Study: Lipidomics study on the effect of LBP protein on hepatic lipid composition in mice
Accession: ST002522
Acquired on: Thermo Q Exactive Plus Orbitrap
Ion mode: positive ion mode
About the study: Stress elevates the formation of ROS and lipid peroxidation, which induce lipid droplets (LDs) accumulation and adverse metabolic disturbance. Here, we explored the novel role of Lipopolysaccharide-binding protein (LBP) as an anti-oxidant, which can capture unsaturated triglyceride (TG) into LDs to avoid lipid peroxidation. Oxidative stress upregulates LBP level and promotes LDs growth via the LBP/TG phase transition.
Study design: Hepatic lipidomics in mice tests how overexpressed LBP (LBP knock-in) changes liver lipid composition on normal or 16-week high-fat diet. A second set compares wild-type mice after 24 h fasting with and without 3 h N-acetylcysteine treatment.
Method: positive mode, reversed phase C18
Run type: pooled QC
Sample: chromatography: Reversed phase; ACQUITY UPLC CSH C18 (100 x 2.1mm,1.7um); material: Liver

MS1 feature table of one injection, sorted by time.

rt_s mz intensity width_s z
1029 911.8227 2.7e6 8 -
1030 940.8359 1.1e7 4 1
1030 927.8243 1.0e7 7 -
1030 914.8198 8.1e6 4 1
1030 925.8084 5.9e6 4 -
1030 1038.9458 4.2e6 5 1
1030 888.8026 4.1e6 8 -
1030 984.8941 3.5e6 5 -
1031 862.7886 5.9e6 5 1
1031 1776.6096 3.0e6 5 -
1032 1631.5100 6.6e6 4 1
1032 206.1963 5.9e6 4 -
1032 855.7443 3.8e6 7 1
1032 1657.5280 3.6e6 4 1
1032 206.4469 3.1e6 6 -
1032 238.9610 1.9e6 6 -
1032 238.9667 1.3e6 7 -
1033 1697.5600 1.2e7 4 1
1033 591.5377 1.1e7 4 1
1033 206.1901 9.2e6 5 -
1033 222.9524 8.8e6 4 -
1033 829.7301 8.6e6 6 1
1033 222.7086 7.2e6 4 -
1033 1723.5791 6.3e6 6 1
1033 206.4409 5.2e6 4 -
1033 1749.5895 4.9e6 7 1
1033 216.1980 4.8e6 5 -
1033 617.5537 4.6e6 4 -
1033 222.9593 4.3e6 4 -
1033 891.7208 4.0e6 4 -
1033 229.2057 3.1e6 5 -
1033 216.2042 2.3e6 5 -
1033 238.7097 2.3e6 8 -
1033 229.4570 2.1e6 5 -
1034 869.7622 6.5e6 4 -
1034 921.7918 4.9e6 6 -
1034 279.1602 2.5e6 9 -
1035 1006.8828 8.3e6 9 1
1035 295.2281 1.1e6 4 -
1036 846.7571 1.2e7 5 1
